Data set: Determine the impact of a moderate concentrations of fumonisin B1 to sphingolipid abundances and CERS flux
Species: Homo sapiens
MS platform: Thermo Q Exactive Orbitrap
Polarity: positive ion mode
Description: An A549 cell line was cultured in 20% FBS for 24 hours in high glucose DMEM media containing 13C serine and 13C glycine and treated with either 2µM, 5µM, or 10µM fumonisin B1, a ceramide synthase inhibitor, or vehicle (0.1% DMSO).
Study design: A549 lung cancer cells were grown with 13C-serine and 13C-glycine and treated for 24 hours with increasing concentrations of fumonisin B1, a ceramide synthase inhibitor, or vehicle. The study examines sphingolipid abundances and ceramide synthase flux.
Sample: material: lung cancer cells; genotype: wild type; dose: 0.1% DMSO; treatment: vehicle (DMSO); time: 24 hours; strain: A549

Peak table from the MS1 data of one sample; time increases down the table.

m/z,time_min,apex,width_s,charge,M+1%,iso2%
850.629,12.88,5.2e5,9,-,-,-
591.572,12.88,4.5e5,5,1,48,-
855.696,12.88,2.9e5,7,1,55,-
939.551,12.88,2.7e5,7,-,-,-
615.571,12.88,2.2e5,14,-,-,-
641.512,12.88,2.2e5,6,-,-,-
911.790,12.88,2.0e5,12,-,-,-
325.126,12.88,1.8e5,17,-,-,-
733.707,12.88,1.7e5,3,-,-,-
754.537,12.88,1.6e5,6,-,-,-
657.582,12.89,6.1e5,5,1,43,-
827.692,12.89,4.5e5,6,-,-,-
606.610,12.89,2.1e5,4,-,-,-
892.825,12.89,1.9e5,15,-,-,-
820.584,12.90,5.0e5,5,1,43,-
956.578,12.90,2.5e5,9,1,88,-
751.737,12.90,1.6e5,6,-,-,-
675.666,12.90,1.5e5,4,-,-,-
846.637,12.91,1.5e6,6,1,51,-
804.592,12.91,8.4e5,5,1,64,-
601.520,12.91,2.6e5,8,-,-,-
902.343,12.91,2.1e5,2,-,-,-
852.693,12.91,1.5e5,2,-,-,-
782.602,12.92,9.4e5,8,1,66,24
792.670,12.92,7.7e5,5,1,74,-
830.654,12.92,5.5e5,8,-,-,-
839.660,12.92,2.7e5,4,-,-,-
868.618,12.92,1.7e5,5,-,-,-
896.636,12.92,1.6e5,5,-,-,-
803.693,12.93,1.2e6,5,1,39,-
794.678,12.93,1.1e6,5,1,43,-
916.679,12.93,8.9e5,8,1,61,-
832.664,12.93,8.5e5,4,1,53,99
1012.727,12.93,4.4e5,6,1,65,51
697.669,12.93,2.3e5,14,-,-,-
810.683,12.94,2.0e6,5,1,60,-
990.746,12.94,1.1e6,6,1,75,71
802.689,12.94,5.2e5,7,-,-,-
630.619,12.94,4.3e5,5,1,61,110
748.585,12.94,3.6e5,4,-,-,-
823.663,12.94,2.1e5,4,-,-,-
828.694,12.94,1.9e5,5,-,-,-
867.610,12.94,1.9e5,4,-,-,-
889.650,12.95,6.3e5,8,-,-,-
826.626,12.95,4.9e5,7,1,83,-
762.636,12.95,3.6e5,7,1,53,-
600.520,12.95,3.3e5,7,-,-,-
1569.264,12.95,2.4e5,5,-,-,-
972.734,12.95,2.4e5,3,1,60,-
648.629,12.95,2.1e5,4,-,-,-
698.255,12.96,1.1e6,5,1,57,42
840.683,12.96,3.4e5,7,-,-,-
793.642,12.96,2.4e5,7,-,-,-
940.554,12.96,2.2e5,10,-,-,-
1648.350,12.96,2.0e5,4,-,-,-
550.629,12.96,1.9e5,8,-,-,-
919.853,12.96,1.9e5,49,-,-,-
507.533,12.97,4.2e5,6,-,-,-
1600.348,12.97,3.7e5,4,1,126,-
1589.325,12.97,1.6e5,3,-,-,-
851.642,12.98,1.3e6,7,-,-,-
821.734,12.98,1.2e6,5,-,-,-
853.648,12.98,1.1e6,7,1,35,-
1626.364,12.98,1.0e6,4,1,129,-
888.646,12.98,9.0e5,10,-,-,-
1635.419,12.98,5.4e5,4,1,90,101
636.620,12.98,3.9e5,5,1,40,-
762.592,12.98,3.7e5,17,-,-,-
1593.266,12.98,3.2e5,5,1,119,-
792.708,12.98,3.1e5,4,-,-,-
1233.523,12.98,2.8e5,4,2,85,-
1570.269,12.98,2.4e5,4,1,88,-
778.599,12.98,2.3e5,7,-,-,-
1245.017,12.98,2.2e5,5,-,-,-
1230.503,12.98,2.1e5,5,2,113,-
1544.255,12.98,2.1e5,6,1,99,-
940.679,12.98,2.0e5,5,-,-,-
911.654,12.98,1.9e5,3,-,-,-
796.667,12.99,1.7e6,5,1,67,72
1077.310,12.99,7.9e5,5,1,44,-
1060.284,12.99,7.5e5,4,1,29,-
634.613,12.99,5.8e5,6,1,65,-
870.635,12.99,3.7e5,6,-,-,-
776.593,12.99,2.6e5,5,-,-,-
506.530,13.00,1.1e6,5,-,-,-
1369.385,13.00,6.6e5,5,1,111,77
1248.038,13.00,3.6e5,5,-,-,-
837.171,13.00,3.0e5,5,-,-,-
1649.346,13.00,2.6e5,6,1,124,-
802.660,13.00,2.5e5,13,-,-,-
1639.351,13.00,2.2e5,4,-,-,-
1242.507,13.00,2.0e5,4,2,208,-
834.162,13.00,1.9e5,4,-,-,-
1605.314,13.00,1.7e5,4,-,-,-
852.646,13.01,7.6e5,8,-,-,-
1232.521,13.01,3.0e5,4,2,114,-
1440.322,13.01,2.2e5,4,1,116,-
624.557,13.01,2.0e5,10,-,-,-
843.697,13.01,1.9e5,12,-,-,-
866.605,13.01,1.7e5,6,-,-,-
1368.384,13.01,4.7e5,5,-,-,-
1244.013,13.01,3.9e5,3,-,-,-
860.697,13.01,3.2e5,6,-,-,-
748.543,13.01,1.8e5,12,-,-,-
771.610,13.01,1.8e5,5,-,-,-
626.636,13.02,1.2e6,5,-,-,-
866.724,13.02,5.2e5,20,-,-,-
1462.303,13.02,4.3e5,4,1,113,107
1254.276,13.02,4.2e5,3,1,70,-
748.576,13.02,3.0e5,10,-,-,-
1244.515,13.02,2.9e5,7,-,-,-
611.185,13.02,2.4e5,28,-,-,-
922.652,13.02,1.6e5,10,-,-,-
591.621,13.03,1.6e6,5,1,43,-
1276.259,13.03,8.0e5,3,1,76,26
855.668,13.03,3.9e5,13,-,-,-
685.436,13.03,2.4e5,6,-,-,-
579.621,13.03,2.3e5,5,-,-,-
426.319,13.03,1.9e5,6,-,-,-
1404.175,13.03,1.8e5,4,1,111,-
792.568,13.03,1.8e5,5,-,-,-
1572.277,13.03,1.6e5,6,-,-,-
313.274,13.04,1.7e6,5,1,22,-
648.618,13.04,5.8e5,5,-,-,-
665.598,13.04,5.1e5,4,1,46,-
720.590,13.04,1.7e5,11,-,-,-
1218.132,13.05,4.4e5,4,1,90,39
867.728,13.05,3.3e5,19,-,-,-
1589.284,13.05,2.3e5,6,-,-,-
803.665,13.05,1.7e5,6,-,-,-
686.572,13.06,5.7e5,8,1,59,-
940.739,13.06,2.4e5,13,1,79,-
834.601,13.06,2.1e5,23,-,-,-
806.608,13.07,1.3e6,6,1,58,21
633.582,13.07,1.0e6,8,1,39,-
854.665,13.07,6.8e5,11,-,-,-
910.787,13.07,3.2e5,27,1,71,-
607.471,13.07,2.5e5,4,-,-,-
691.527,13.07,2.5e5,5,-,-,-
796.584,13.07,9.0e5,7,1,50,33
828.589,13.07,3.5e5,10,1,46,-
669.546,13.07,2.2e5,13,-,-,-
896.636,13.07,1.9e5,10,-,-,-
918.688,13.07,1.6e5,7,-,-,-
871.637,13.07,1.6e5,4,-,-,-
793.712,13.07,1.5e5,8,-,-,-
800.654,13.08,1.8e6,14,1,51,-
920.646,13.08,2.0e5,10,-,-,-
874.670,13.08,1.7e5,6,-,-,-
855.608,13.08,1.6e5,6,-,-,-
786.683,13.09,2.1e5,4,-,-,-
608.528,13.09,1.7e5,13,-,-,-
893.626,13.10,3.8e5,11,1,51,75
602.587,13.11,4.0e5,9,1,40,-
1131.297,13.11,1.6e5,9,-,-,-
579.583,13.12,5.4e5,6,1,40,-
636.557,13.12,2.5e5,7,-,-,-
548.504,13.13,1.2e6,5,1,46,8
974.751,13.13,2.2e5,6,1,67,62
854.604,13.13,2.2e5,7,-,-,-
725.398,13.13,1.7e5,5,-,-,-
660.490,13.13,1.6e5,8,-,-,-
475.415,13.13,1.6e5,4,-,-,-
553.460,13.14,2.7e5,5,-,-,-
517.447,13.14,1.9e5,36,-,-,-
692.635,13.14,4.8e5,13,1,55,-
904.746,13.14,4.5e5,21,-,-,-
832.716,13.14,2.8e5,4,-,-,-
697.590,13.14,1.5e5,12,-,-,-
1132.296,13.14,1.5e5,6,1,78,-
861.683,13.15,5.9e5,9,-,-,-
786.638,13.15,3.2e5,7,1,49,-
843.713,13.15,2.7e5,4,-,-,-
794.644,13.16,4.1e5,6,1,45,-
919.717,13.16,2.1e5,12,1,66,-
492.427,13.16,1.6e5,14,-,-,-
914.663,13.17,3.4e5,8,1,48,-
815.554,13.17,1.6e5,27,-,-,-
633.486,13.18,6.3e5,6,1,47,-
798.683,13.18,5.2e5,5,1,55,91
863.690,13.18,4.8e5,7,1,44,-
1212.037,13.18,4.5e5,4,1,88,32
595.530,13.18,4.0e5,6,1,43,-
862.688,13.18,3.7e5,7,-,-,-
872.652,13.18,3.7e5,5,1,50,-
820.664,13.18,3.2e5,5,1,60,74
815.639,13.18,3.2e5,3,-,-,-
780.672,13.18,2.7e5,5,1,67,82
835.719,13.18,2.6e5,4,-,-,-
494.530,13.18,2.5e5,8,-,-,-
660.601,13.18,2.1e5,8,-,-,-
880.621,13.18,2.0e5,14,-,-,-
832.622,13.18,2.0e5,6,1,71,-
905.748,13.18,1.6e5,13,-,-,-
890.818,13.19,1.1e6,49,1,65,-
903.742,13.19,7.1e5,21,-,-,-
627.535,13.19,4.1e5,7,1,44,-
712.588,13.19,3.7e5,5,-,-,-
341.305,13.19,3.5e5,6,-,-,-
667.528,13.19,2.4e5,7,-,-,-
